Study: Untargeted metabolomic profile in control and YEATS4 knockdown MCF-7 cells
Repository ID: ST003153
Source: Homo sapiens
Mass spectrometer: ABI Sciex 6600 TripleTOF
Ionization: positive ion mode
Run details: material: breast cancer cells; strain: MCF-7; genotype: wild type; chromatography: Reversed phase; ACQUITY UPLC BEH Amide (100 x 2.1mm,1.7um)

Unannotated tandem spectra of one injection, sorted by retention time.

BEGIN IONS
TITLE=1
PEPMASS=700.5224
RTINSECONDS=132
86.0986 5
129.8958 2
146.9856 5
184.0790 91
413.2380 2
450.3376 2
468.3396 2
495.4611 2
517.4407 4
542.8664 2
559.5017 2
599.3258 2
641.4510 17
692.5533 100
700.5203 49
END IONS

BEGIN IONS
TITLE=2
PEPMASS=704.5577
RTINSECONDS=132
184.0809 100
704.5545 63
END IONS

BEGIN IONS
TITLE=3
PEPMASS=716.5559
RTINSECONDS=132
184.0790 60
575.5314 17
704.5582 100
END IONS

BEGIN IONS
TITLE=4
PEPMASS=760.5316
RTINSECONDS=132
86.0986 2
184.0790 100
185.0833 7
186.0846 4
575.5246 25
619.5518 1
716.5534 5
END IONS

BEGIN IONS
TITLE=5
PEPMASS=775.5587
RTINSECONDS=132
86.0986 1
184.0809 32
185.0795 3
186.0884 2
342.2632 1
760.6164 100
773.2535 1
END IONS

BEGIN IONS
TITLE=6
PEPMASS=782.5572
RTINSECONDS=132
86.0960 2
184.0771 100
185.0833 5
186.0903 2
223.9155 2
239.2412 2
244.0385 2
262.0636 45
509.4858 2
570.3643 1
570.6027 1
572.3967 1
574.6281 1
576.7457 1
577.5594 2
578.6678 1
578.9755 1
579.1310 1
581.7822 1
583.5632 1
593.0051 2
598.5038 2
599.5288 3
623.5320 2
641.5436 6
650.4556 2
711.0303 2
721.5014 3
723.5262 8
724.5245 2
726.4967 2
754.5434 2
764.5711 2
775.4240 2
775.6119 6
780.0920 2
END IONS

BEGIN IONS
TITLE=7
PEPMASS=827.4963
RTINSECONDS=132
110.1495 4
116.0421 4
184.0809 24
201.7774 4
202.0330 4
204.8473 4
262.0636 12
310.9263 4
347.7188 4
390.6684 4
421.2903 4
475.1617 4
518.3618 4
530.8768 4
552.5195 4
581.6703 4
599.5253 4
601.5366 4
611.1362 3
641.5614 4
686.5306 4
697.4364 4
723.5186 8
726.5346 29
729.5568 8
742.5010 31
752.9460 4
764.4739 4
769.5454 4
780.0998 4
782.6140 100
783.5303 4
784.6636 4
795.4636 4
809.5649 8
827.4932 16
END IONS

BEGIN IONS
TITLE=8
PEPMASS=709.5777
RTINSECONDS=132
71.0771 1
86.0986 1
98.9885 1
104.1149 1
112.0649 1
125.0030 1
142.9181 1
162.0396 1
184.0790 100
185.0833 14
186.0884 13
187.0905 2
190.8752 1
390.6878 1
391.2520 1
395.9640 1
448.3089 1
466.3192 1
468.3091 1
471.3493 1
476.3174 1
494.3450 2
506.0751 2
521.4958 1
538.1256 1
553.7854 1
561.5180 6
567.4581 1
568.4730 1
569.4551 1
572.0538 1
581.6974 1
637.5027 1
655.4437 2
702.5378 91
709.5695 47
END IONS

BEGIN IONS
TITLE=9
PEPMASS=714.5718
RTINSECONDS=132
86.0999 1
97.1030 1
121.1026 1
124.9999 1
146.9890 3
184.0771 6
186.0865 1
263.2503 1
280.2695 1
450.3078 1
452.2902 1
509.4763 1
531.4534 4
573.5136 100
655.4473 8
700.4980 1
701.5212 1
709.5620 5
712.3275 1
END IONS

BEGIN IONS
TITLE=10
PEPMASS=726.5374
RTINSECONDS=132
86.0999 3
146.9873 2
521.4734 2
543.4625 4
573.5170 2
667.4579 15
714.5159 1
726.5384 100
END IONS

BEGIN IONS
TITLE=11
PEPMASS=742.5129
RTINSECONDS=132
86.0986 3
146.9890 2
162.9640 4
184.0809 4
476.3327 1
521.4862 2
543.4658 7
559.4252 2
585.5101 1
599.7146 1
600.5512 1
601.5366 19
667.4543 20
683.4262 26
726.5460 100
727.5464 1
732.5853 1
740.2013 1
742.5201 87
END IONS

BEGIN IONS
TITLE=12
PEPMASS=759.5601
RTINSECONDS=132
86.0973 2
184.0790 100
185.0833 11
601.5332 2
683.4373 3
742.5125 8
END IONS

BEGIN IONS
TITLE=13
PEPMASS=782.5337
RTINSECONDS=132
86.0999 3
125.0062 2
146.9873 2
184.0790 78
185.0814 8
186.0865 2
262.0591 29
599.5288 3
600.5375 2
641.5543 2
700.4905 2
701.5361 2
723.4998 5
757.2520 2
759.6051 100
END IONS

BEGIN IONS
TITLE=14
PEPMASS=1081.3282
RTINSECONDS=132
53.9470 4
102.0389 4
140.0562 4
144.8990 4
149.8568 4
171.9508 4
184.0771 27
184.9743 4
187.1155 4
205.1854 4
210.0391 4
262.0568 9
284.3475 4
315.7075 4
342.3594 4
410.6651 4
467.5339 4
515.5531 4
641.5400 9
654.3073 4
702.5453 4
704.5545 4
705.5546 4
723.5110 9
726.5346 9
731.5093 4
739.4941 4
742.5278 4
754.5665 4
756.5212 4
782.6022 100
827.8652 4
857.8979 4
1042.2638 4
1075.4406 4
1081.3247 17
END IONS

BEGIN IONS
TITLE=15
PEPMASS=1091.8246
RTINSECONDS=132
200.1994 20
223.8314 20
245.1353 20
276.2935 20
295.8703 20
322.7633 20
341.0501 20
352.8319 20
364.2289 20
370.2021 20
377.1595 20
378.0225 20
388.6765 20
450.0453 20
483.7534 20
489.9366 20
502.9721 20
547.3091 20
558.9467 20
580.6573 20
591.3567 20
633.9239 20
680.3143 20
695.5634 20
698.4983 20
700.5240 40
701.5436 20
702.4224 20
704.5731 20
705.5546 20
726.5346 100
727.5464 40
752.5759 60
755.5977 40
1081.3201 60
1091.8267 100
END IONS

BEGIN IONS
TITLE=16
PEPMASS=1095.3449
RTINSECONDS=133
184.0771 16
198.1169 16
233.2535 16
238.7502 16
239.1260 16
261.8771 16
318.9771 16
337.8136 16
352.0642 16
361.9473 16
400.9659 16
410.8217 16
460.3296 16
471.0290 16
509.1686 16
526.1082 16
678.5376 16
700.5203 33
701.5175 16
704.5433 65
705.5322 16
726.5460 33
727.5426 16
728.5437 33
731.5511 16
732.5778 16
733.5823 16
740.5493 16
742.8265 16
748.8447 16
752.5797 16
754.5820 16
757.5305 16
762.0356 16
1091.7803 33
1095.3495 100
END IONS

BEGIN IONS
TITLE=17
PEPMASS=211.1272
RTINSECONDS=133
42.0359 4
43.0469 2
54.0389 4
59.0651 4
60.0750 2
70.0712 2
81.0463 100
82.0285 2
99.0641 2
105.0462 2
107.0666 5
109.0461 2
110.0891 2
113.0490 2
118.9701 2
122.0758 51
122.8472 2
123.0825 9
124.0981 4
125.0345 2
125.1351 2
127.0588 4
139.1015 35
140.0829 4
148.0952 2
149.0836 5
150.0943 4
151.0687 2
165.1186 27
167.1020 2
169.0734 7
193.7929 2
194.0767 2
195.0863 2
200.9120 2
211.1282 15
END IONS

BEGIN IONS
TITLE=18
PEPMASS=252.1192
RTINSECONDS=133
45.0343 1
71.0510 1
73.0287 2
99.0459 3
101.0617 1
117.0556 2
119.0360 2
136.0668 100
END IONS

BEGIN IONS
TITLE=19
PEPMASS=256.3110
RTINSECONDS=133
45.0324 3
57.0754 3
60.0859 10
70.0665 7
73.0311 3
78.1127 3
83.0896 3
89.0617 7
95.0834 3
99.0501 3
101.0631 3
105.0750 3
109.0388 3
113.0430 3
117.0617 7
119.0391 7
126.0959 7
133.0915 3
136.0668 100
150.0547 3
155.0450 3
158.0818 3
175.7998 3
179.1793 3
179.9552 3
180.1796 3
184.1953 3
184.8521 3
184.9552 3
185.1732 3
185.9083 3
193.9710 3
194.1100 3
196.1182 3
213.0316 3
256.3101 64
END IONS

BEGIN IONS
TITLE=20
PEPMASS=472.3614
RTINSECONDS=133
57.0361 25
60.0837 75
67.0563 25
79.0596 25
81.0703 50
85.0314 75
91.0529 50
93.0715 75
95.0889 50
107.0884 25
109.1048 50
119.0912 50
121.0995 25
123.0591 25
130.8586 25
133.1077 25
145.1089 50
148.1687 25
157.0974 25
173.1360 50
175.1315 25
195.8093 25
199.1132 25
217.2760 25
238.0688 25
256.3101 100
259.1620 25
283.2419 25
299.1331 21
299.7946 21
300.2912 21
350.0762 21
356.0149 21
357.3792 21
357.7911 21
423.0143 25
END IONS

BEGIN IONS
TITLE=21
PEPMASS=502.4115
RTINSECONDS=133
55.0248 3
60.0837 8
67.0563 5
73.0491 3
79.0583 3
81.0741 11
83.0832 5
85.0301 11
91.0529 3
93.0687 5
95.0889 5
109.1063 8
119.0943 3
121.1088 3
123.0810 3
133.1060 8
144.1050 5
147.1151 3
149.1386 5
175.1501 3
179.0194 3
184.0085 3
227.1617 3
254.7196 3
279.0945 5
286.3036 3
288.3022 3
289.1906 3
319.2056 3
322.9931 3
329.3690 3
330.2929 3
342.2867 3
406.9598 3
472.3629 8
502.4082 100
END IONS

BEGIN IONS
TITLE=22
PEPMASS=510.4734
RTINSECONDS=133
60.0793 24
85.0301 100
100.9275 10
105.0505 12
125.1366 12
144.1067 12
156.9195 12
185.1560 12
211.2365 12
233.2299 12
244.1967 12
258.0161 12
276.1090 12
283.1899 12
297.2159 12
325.2450 36
336.8844 12
338.3227 12
339.2850 12
341.3150 12
349.3456 12
404.8787 10
412.3187 10
413.0295 10
415.3520 10
420.7051 10
420.8636 10
422.1245 12
440.2429 12
449.2319 12
451.3911 24
458.1974 12
459.2118 12
475.2415 12
476.1887 12
502.4082 60
END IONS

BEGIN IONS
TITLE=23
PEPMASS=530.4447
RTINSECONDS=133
60.0815 10
77.0420 5
85.0301 14
91.0529 5
93.0769 5
95.0902 5
97.1071 5
103.0465 5
121.1057 5
123.0841 5
133.1125 5
135.1225 5
136.0668 5
171.1189 5
175.1519 10
271.2846 5
279.1086 5
283.1970 5
298.1907 5
307.2400 4
339.3109 10
340.3083 5
341.3098 10
348.8335 5
349.3613 5
365.0153 5
372.7104 5
387.3561 5
389.3058 10
398.8413 5
495.1078 5
502.3011 5
510.4793 14
512.3735 5
528.8228 5
530.4496 100
END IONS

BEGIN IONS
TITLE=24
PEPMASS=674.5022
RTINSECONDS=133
60.0804 2
86.0974 2
89.0591 2
128.8584 2
133.8887 2
147.9464 2
184.0790 100
232.9660 2
313.3248 2
341.3072 2
343.8042 2
385.3037 2
417.4943 2
463.8280 2
467.2424 2
468.3488 2
471.1511 2
473.9801 2
474.2555 2
475.7012 2
476.3389 2
477.4469 2
480.0144 2
480.3101 2
480.9109 2
483.7257 2
487.9944 2
488.7087 2
488.9169 2
490.9544 2
497.7287 2
503.4640 2
530.4529 9
533.4739 7
541.4725 2
631.2977 2
END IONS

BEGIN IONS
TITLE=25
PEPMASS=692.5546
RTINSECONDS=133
86.1000 1
184.0809 100
549.5011 2
690.5282 2
692.5535 62
END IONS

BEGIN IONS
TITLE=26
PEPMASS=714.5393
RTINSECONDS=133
44.0532 2
86.0987 4
125.0093 2
184.0809 64
452.3052 2
509.4764 2
531.4633 3
551.5158 3
573.5104 80
641.4441 2
655.4619 9
692.5497 100
700.5204 2
714.5311 43
END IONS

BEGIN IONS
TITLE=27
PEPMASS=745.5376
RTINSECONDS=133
71.0712 2
86.0974 4
87.0454 2
98.9928 2
120.0255 2
149.1180 2
162.9551 2
164.9597 2
184.0790 100
185.0852 11
216.0307 2
264.7414 2
265.3180 2
280.8157 2
290.1570 2
290.8109 2
309.2682 2
328.9890 2
354.1823 2
424.0410 2
452.2783 2
469.3195 2
475.8054 2
509.4701 2
510.5968 2
511.5118 2
531.4665 2
560.0471 2
562.4743 2
573.5137 43
602.5298 2
604.5565 21
615.8391 2
655.4619 11
686.4608 9
714.5424 18
END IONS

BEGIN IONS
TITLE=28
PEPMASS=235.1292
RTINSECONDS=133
55.0446 10
58.0606 8
69.9019 10
70.0689 30
82.0539 20
83.0563 10
110.0773 100
112.0560 10
112.9967 10
119.0529 10
121.0408 10
123.0467 20
124.0511 10
149.0734 10
156.0616 10
162.1058 40
164.1467 8
166.0626 8
168.1336 8
170.9645 8
173.0880 8
173.7913 8
174.0730 10
176.0533 8
177.0991 8
178.1030 8
178.9217 8
179.0570 8
179.1624 8
180.8027 8
181.8719 8
183.9932 8
186.8407 8
201.0395 10
207.1347 10
235.1268 40
END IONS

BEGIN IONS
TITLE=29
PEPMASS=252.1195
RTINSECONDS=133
71.0522 1
73.0299 2
99.0473 3
117.0587 3
119.0391 3
136.0668 100
END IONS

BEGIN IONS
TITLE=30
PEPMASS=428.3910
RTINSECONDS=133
60.0837 5
61.0560 2
69.0351 2
85.0288 22
95.0916 2
99.0459 5
113.1312 2
117.0693 5
119.0422 2
136.0668 100
137.0637 2
155.1115 2
271.3309 1
273.1442 1
281.0913 1
284.9190 1
285.2915 1
286.7533 1
291.1009 1
291.9936 1
292.2962 2
294.0480 1
295.2035 1
296.8357 1
297.2523 1
298.1883 1
306.0612 1
307.0775 1
307.2499 1
308.2385 1
308.6630 1
312.0872 1
347.1085 2
369.3185 6
394.1931 2
421.3135 2
END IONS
